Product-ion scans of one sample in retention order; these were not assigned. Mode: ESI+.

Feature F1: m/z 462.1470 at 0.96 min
[193.1663, 6]; [381.2787, 12]; [399.3329, 18]; [402.1760, 12]; [403.0635, 7]; [417.1868, 20]; [419.0597, 4]; [427.3557, 5]; [444.1844, 16]; [445.2185, 100]

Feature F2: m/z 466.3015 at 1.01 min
[123.1552, 20]; [295.2884, 21]; [385.3427, 20]; [387.2721, 21]; [403.3512, 44]; [407.1197, 19]; [421.3102, 75]; [422.1232, 27]; [448.3401, 100]; [449.1054, 44]

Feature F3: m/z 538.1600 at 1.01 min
[149.0448, 100]; [151.0412, 24]; [281.0512, 66]; [282.0510, 27]; [283.0483, 77]; [299.0616, 84]; [300.0615, 39]; [301.0586, 96]; [346.9743, 38]; [417.0353, 60]

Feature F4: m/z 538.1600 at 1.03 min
[281.1788, 9]; [282.0906, 6]; [283.0542, 14]; [505.1840, 38]; [520.1537, 12]; [521.1929, 100]; [522.0956, 7]; [532.3718, 2]

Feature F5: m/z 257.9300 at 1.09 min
[91.9338, 3]; [93.0665, 2]; [95.9232, 2]; [99.1099, 2]; [198.8880, 2]; [239.1882, 2]; [257.9327, 100]

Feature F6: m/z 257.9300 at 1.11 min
[110.0356, 15]; [130.1450, 9]; [159.1344, 9]; [169.1655, 14]; [181.0611, 47]; [205.1517, 10]; [211.2453, 9]; [212.1343, 39]; [213.1398, 56]; [217.0522, 100]

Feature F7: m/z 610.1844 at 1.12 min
[149.0448, 16]; [221.0839, 26]; [239.0946, 13]; [281.0511, 14]; [285.0096, 27]; [299.0617, 20]; [355.0697, 100]; [400.9843, 11]; [415.0369, 10]; [418.9952, 6]

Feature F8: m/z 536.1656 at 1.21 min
[149.0448, 56]; [167.0555, 13]; [221.0845, 13]; [223.0635, 10]; [281.0511, 72]; [299.0617, 100]; [341.0173, 10]; [344.9760, 21]; [359.0280, 14]; [415.0367, 47]

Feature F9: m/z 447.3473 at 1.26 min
[99.1036, 17]; [141.0889, 90]; [149.1800, 8]; [289.1454, 100]; [307.2346, 23]; [387.3804, 8]; [402.4793, 7]; [429.1209, 25]; [430.0544, 8]; [431.1924, 50]

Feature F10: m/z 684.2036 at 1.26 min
[149.0448, 31]; [221.0838, 40]; [225.0424, 29]; [239.0947, 21]; [285.0096, 23]; [299.0615, 16]; [341.0178, 60]; [355.0696, 64]; [359.0280, 100]; [429.0880, 35]

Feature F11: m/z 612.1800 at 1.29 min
[149.0446, 21]; [221.0838, 31]; [239.0945, 15]; [285.0097, 24]; [287.0067, 18]; [299.0612, 17]; [355.0692, 55]; [356.0704, 35]; [357.0671, 100]; [402.9822, 15]

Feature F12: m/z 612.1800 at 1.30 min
[223.0539, 5]; [283.1648, 5]; [355.0963, 62]; [356.1587, 34]; [357.1394, 100]; [358.2067, 4]; [373.1369, 6]; [579.2806, 13]; [594.1182, 5]; [595.1970, 12]

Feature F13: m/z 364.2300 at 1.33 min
[115.1363, 22]; [123.1503, 22]; [169.1557, 40]; [247.2000, 27]; [248.1508, 58]; [266.1393, 25]; [301.1966, 47]; [319.2503, 32]; [346.2208, 100]; [347.2574, 57]

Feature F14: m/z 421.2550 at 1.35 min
[123.1013, 12]; [324.1588, 15]; [325.1657, 17]; [341.3746, 23]; [359.3689, 18]; [363.0912, 28]; [364.1487, 13]; [376.9468, 41]; [404.3961, 100]; [405.2514, 27]

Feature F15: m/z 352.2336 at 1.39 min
[111.1300, 14]; [123.1076, 9]; [131.1480, 10]; [255.3211, 16]; [278.2094, 18]; [287.9931, 13]; [289.1367, 53]; [307.1839, 12]; [334.3046, 100]; [335.3376, 34]

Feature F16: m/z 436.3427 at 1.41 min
[123.0561, 3]; [306.2933, 3]; [338.7610, 11]; [355.2955, 3]; [373.3659, 5]; [376.7469, 14]; [391.2555, 100]; [391.9172, 3]; [393.0591, 3]; [418.8019, 30]

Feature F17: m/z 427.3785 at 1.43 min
[111.1378, 5]; [129.1044, 17]; [185.1248, 13]; [269.2355, 100]; [287.3409, 23]; [297.3175, 9]; [315.2981, 37]; [329.1203, 5]; [383.2908, 6]; [409.2608, 15]

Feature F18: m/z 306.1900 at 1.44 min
[94.9253, 16]; [220.8844, 19]; [226.8851, 100]; [275.9350, 15]; [280.9704, 16]; [282.0743, 14]

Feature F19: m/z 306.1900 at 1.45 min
[123.0895, 19]; [177.1623, 18]; [208.9457, 18]; [232.2235, 13]; [243.2739, 13]; [244.1104, 13]; [246.1526, 13]; [261.1750, 35]; [288.3111, 65]; [289.2184, 100]

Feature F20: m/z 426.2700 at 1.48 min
[97.1222, 15]; [111.0952, 10]; [295.2453, 10]; [329.0390, 15]; [363.1853, 14]; [381.1085, 30]; [385.4359, 12]; [390.4651, 11]; [408.3351, 100]; [409.2644, 51]

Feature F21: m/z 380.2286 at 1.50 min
[101.0271, 15]; [283.0955, 10]; [299.3253, 13]; [306.1951, 13]; [317.3215, 14]; [335.2464, 12]; [336.9971, 10]; [345.3038, 13]; [362.2526, 77]; [363.1274, 100]

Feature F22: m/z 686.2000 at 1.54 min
[149.0448, 47]; [221.0844, 47]; [225.0427, 41]; [343.0168, 53]; [355.0697, 54]; [357.0678, 51]; [359.0274, 72]; [360.0294, 47]; [361.0262, 100]; [431.0849, 44]

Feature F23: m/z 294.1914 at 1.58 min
[157.1402, 15]; [192.2240, 18]; [235.1235, 100]; [237.1823, 24]; [238.2337, 23]; [249.9725, 14]; [253.2015, 58]; [264.3161, 11]; [277.3326, 49]; [278.0316, 24]

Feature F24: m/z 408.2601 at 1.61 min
[97.1236, 11]; [123.1429, 13]; [141.0747, 12]; [327.3426, 17]; [344.4180, 9]; [345.2722, 51]; [348.1733, 11]; [363.2798, 100]; [390.2135, 71]; [391.2010, 35]

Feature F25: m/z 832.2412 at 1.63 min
[267.0265, 7]; [281.1073, 29]; [341.1097, 5]; [355.0970, 100]; [415.0806, 4]; [429.2038, 14]; [503.1858, 23]; [577.2186, 11]; [810.3973, 4]; [814.5637, 7]

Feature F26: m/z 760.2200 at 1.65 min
[281.1047, 81]; [282.1251, 37]; [283.1111, 55]; [343.1127, 19]; [429.1552, 20]; [431.2169, 35]; [503.2600, 47]; [504.1729, 57]; [505.1776, 100]; [743.3817, 20]

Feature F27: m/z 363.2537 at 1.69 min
[99.0873, 55]; [149.1201, 24]; [247.0799, 100]; [265.1368, 25]; [301.1695, 4]; [303.1044, 5]; [317.1744, 4]; [320.9682, 4]; [345.0923, 28]; [346.1397, 8]

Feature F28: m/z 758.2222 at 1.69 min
[149.0448, 74]; [221.0838, 42]; [225.0425, 38]; [239.0939, 21]; [281.0509, 81]; [299.0617, 100]; [341.0172, 49]; [355.0703, 42]; [359.0275, 77]; [415.0362, 54]

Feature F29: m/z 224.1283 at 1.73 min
[136.0082, 15]; [138.0698, 11]; [164.0787, 9]; [165.1895, 31]; [196.1963, 10]; [201.0090, 10]; [206.1232, 100]; [207.1193, 28]; [208.2302, 37]; [209.0281, 10]

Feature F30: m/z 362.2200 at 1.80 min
[232.0479, 12]; [265.0871, 16]; [288.1254, 15]; [299.1756, 100]; [300.1486, 12]; [317.2663, 93]; [319.1349, 19]; [321.0424, 20]; [344.0763, 66]; [345.0162, 79]

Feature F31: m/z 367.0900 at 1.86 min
[206.1731, 5]; [253.2107, 5]; [269.0972, 8]; [279.3024, 5]; [307.2923, 4]; [309.0802, 100]; [322.9654, 4]; [340.1814, 34]; [349.2545, 32]; [350.2914, 7]

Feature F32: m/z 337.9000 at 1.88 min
[170.1600, 2]; [226.2495, 4]; [268.2727, 3]; [280.2637, 2]; [293.3533, 4]; [295.1499, 7]; [296.2353, 6]; [297.0085, 4]; [319.6728, 17]; [321.2328, 100]

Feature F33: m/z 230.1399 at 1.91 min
[82.0666, 5]; [153.1211, 4]; [158.1222, 4]; [159.0993, 4]; [171.1278, 12]; [185.1851, 12]; [186.0599, 9]; [188.9848, 8]; [213.1679, 100]; [221.2801, 8]

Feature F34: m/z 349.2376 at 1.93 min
[233.1949, 87]; [247.3057, 100]; [251.2946, 19]; [290.3574, 14]; [303.2962, 15]; [304.3016, 25]; [307.6638, 14]; [313.3802, 17]; [331.4010, 86]; [332.2948, 30]

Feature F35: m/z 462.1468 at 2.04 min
[155.1572, 4]; [381.1201, 4]; [399.2704, 17]; [402.9709, 4]; [416.4898, 10]; [417.3214, 17]; [418.1727, 4]; [427.3802, 4]; [444.2728, 28]; [445.1647, 100]

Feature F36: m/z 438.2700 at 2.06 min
[131.1475, 9]; [231.0616, 9]; [335.1757, 8]; [375.2936, 14]; [379.0454, 25]; [383.2669, 21]; [396.9831, 8]; [407.1016, 10]; [420.2648, 100]; [421.1100, 59]

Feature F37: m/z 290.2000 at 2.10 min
[167.0435, 3]; [226.2841, 3]; [227.2459, 20]; [230.1814, 5]; [244.9131, 15]; [245.7930, 6]; [255.1378, 16]; [272.1647, 19]; [273.1272, 100]; [273.8478, 12]

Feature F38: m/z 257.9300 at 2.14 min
[116.0738, 2]; [192.1784, 2]; [219.8331, 3]; [234.7290, 2]; [257.9323, 100]

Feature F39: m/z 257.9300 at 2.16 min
[125.1300, 21]; [136.9579, 13]; [205.1888, 16]; [212.2094, 25]; [214.8197, 15]; [217.0650, 100]; [223.2625, 30]; [230.1344, 16]; [239.1860, 31]; [240.2508, 65]

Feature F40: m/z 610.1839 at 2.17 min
[149.0447, 15]; [221.0839, 25]; [239.0943, 13]; [281.0508, 14]; [285.0094, 27]; [299.0612, 18]; [355.0695, 100]; [400.9835, 10]; [415.0367, 9]; [418.9944, 6]

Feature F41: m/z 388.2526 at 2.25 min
[307.2649, 3]; [325.2095, 13]; [343.0961, 15]; [370.0896, 6]; [371.2375, 100]

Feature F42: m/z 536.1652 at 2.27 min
[149.0447, 56]; [167.0553, 12]; [221.0837, 12]; [223.0634, 9]; [281.0509, 77]; [299.0615, 100]; [341.0178, 11]; [344.9761, 21]; [359.0278, 16]; [415.0363, 50]

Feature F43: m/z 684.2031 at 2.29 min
[149.0448, 30]; [221.0838, 42]; [225.0426, 33]; [239.0945, 17]; [285.0095, 20]; [299.0619, 21]; [341.0177, 60]; [355.0694, 67]; [359.0280, 100]; [429.0879, 38]

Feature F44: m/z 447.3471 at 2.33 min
[149.0897, 6]; [289.1487, 100]; [307.2825, 33]; [384.3082, 7]; [387.0776, 6]; [403.2470, 8]; [412.2755, 6]; [429.2437, 24]; [429.8972, 12]; [431.1024, 39]

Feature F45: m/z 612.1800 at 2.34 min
[149.0447, 24]; [221.0836, 24]; [239.0942, 13]; [285.0093, 23]; [287.0068, 17]; [299.0609, 12]; [301.0591, 14]; [355.0695, 60]; [356.0703, 39]; [357.0674, 100]

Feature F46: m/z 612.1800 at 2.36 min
[221.1548, 4]; [281.2859, 3]; [355.2078, 47]; [356.1540, 35]; [357.1548, 100]; [371.2229, 3]; [373.2152, 6]; [579.2397, 8]; [594.3105, 4]; [595.2576, 8]

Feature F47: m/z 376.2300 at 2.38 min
[169.0868, 9]; [195.2042, 9]; [279.0594, 11]; [295.3340, 16]; [313.2126, 100]; [331.2138, 82]; [332.1574, 11]; [341.2229, 22]; [358.4211, 77]; [359.1818, 79]

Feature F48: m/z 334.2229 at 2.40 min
[113.1335, 36]; [171.1425, 32]; [215.2277, 31]; [236.2715, 30]; [253.2884, 30]; [260.3233, 31]; [271.1611, 100]; [289.2458, 100]; [298.9248, 57]; [317.3044, 79]

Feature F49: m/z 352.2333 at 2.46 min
[97.0538, 12]; [99.1249, 10]; [115.0997, 12]; [255.1978, 9]; [278.1846, 11]; [289.1960, 30]; [307.1392, 11]; [317.2619, 10]; [334.2283, 100]; [335.2828, 65]

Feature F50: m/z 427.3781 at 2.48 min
[111.0286, 6]; [129.0810, 11]; [185.1649, 14]; [269.1735, 100]; [287.2787, 18]; [297.2493, 9]; [298.1587, 10]; [315.2284, 23]; [409.1811, 12]; [410.0647, 8]

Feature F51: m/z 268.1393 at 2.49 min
[152.0691, 38]; [188.0420, 46]; [194.1725, 70]; [196.9446, 26]; [229.7609, 27]; [250.0694, 81]; [250.1073, 100]

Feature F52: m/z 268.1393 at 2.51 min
[168.1028, 8]; [194.2072, 10]; [205.1342, 7]; [223.1567, 47]; [224.1298, 11]; [232.1361, 7]; [233.1381, 17]; [240.2071, 8]; [250.1153, 100]; [251.1984, 39]

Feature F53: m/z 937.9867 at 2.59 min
[388.2253, 70]; [421.2028, 45]; [577.3889, 23]; [693.6509, 44]; [858.0035, 55]; [893.6881, 23]; [902.8224, 31]; [919.6383, 52]; [920.9159, 100]; [923.7957, 65]

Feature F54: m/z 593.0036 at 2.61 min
[529.3481, 74]; [530.4427, 42]; [547.3583, 31]; [548.2642, 23]; [557.5713, 22]; [574.6380, 27]; [575.3099, 100]; [576.3816, 49]; [583.7906, 26]; [584.4261, 23]

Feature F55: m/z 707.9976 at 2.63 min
[387.1588, 15]; [644.3470, 15]; [645.3108, 28]; [662.9727, 20]; [663.6100, 100]; [673.4021, 44]; [689.4912, 24]; [690.5900, 92]; [691.5078, 70]; [698.9221, 14]

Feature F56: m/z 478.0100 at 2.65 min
[385.2291, 18]; [414.6510, 14]; [415.3268, 81]; [432.4183, 11]; [433.2580, 55]; [443.2849, 14]; [459.3194, 23]; [460.3327, 96]; [461.3008, 100]; [468.7537, 11]

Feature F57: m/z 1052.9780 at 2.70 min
[662.4625, 39]; [834.8844, 28]; [1017.4320, 100]; [1025.5155, 30]; [1034.6637, 36]; [1035.7062, 41]; [1036.8497, 28]; [1041.3804, 43]; [1044.3917, 35]; [1051.2029, 27]

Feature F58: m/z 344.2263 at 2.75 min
[173.0737, 3]; [241.2921, 4]; [281.2149, 7]; [298.2797, 3]; [299.2149, 20]; [309.1140, 5]; [326.2548, 22]; [327.2133, 100]

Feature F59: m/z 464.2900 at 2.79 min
[201.0265, 3]; [291.2054, 3]; [329.1500, 56]; [347.1717, 60]; [401.2659, 66]; [418.2691, 3]; [419.2437, 100]; [429.2343, 4]; [446.2415, 11]; [447.2054, 14]

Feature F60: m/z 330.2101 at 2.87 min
[98.9843, 26]; [114.8668, 9]; [136.0616, 100]; [136.8335, 9]; [176.9043, 11]; [207.1234, 42]; [218.0458, 31]; [270.2409, 12]; [312.1064, 9]; [330.2056, 41]

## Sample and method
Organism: Mus musculus; MERS coronavirus
MS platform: LTQ Orbitrap Velos
Sample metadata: method: lipidomics LC-MS/MS positive mode, LTQ Orbitrap Velos, HSS T3; dose: 5x10^4 pfu; material: lung; treatment: icMERS-CoV MA1 infection, 5x10^4 pfu; strain: C57BL/6J-hDPP4; time: day 7
Project: Mouse lung lipidome response to an icMERS coronavirus MM001
Accession: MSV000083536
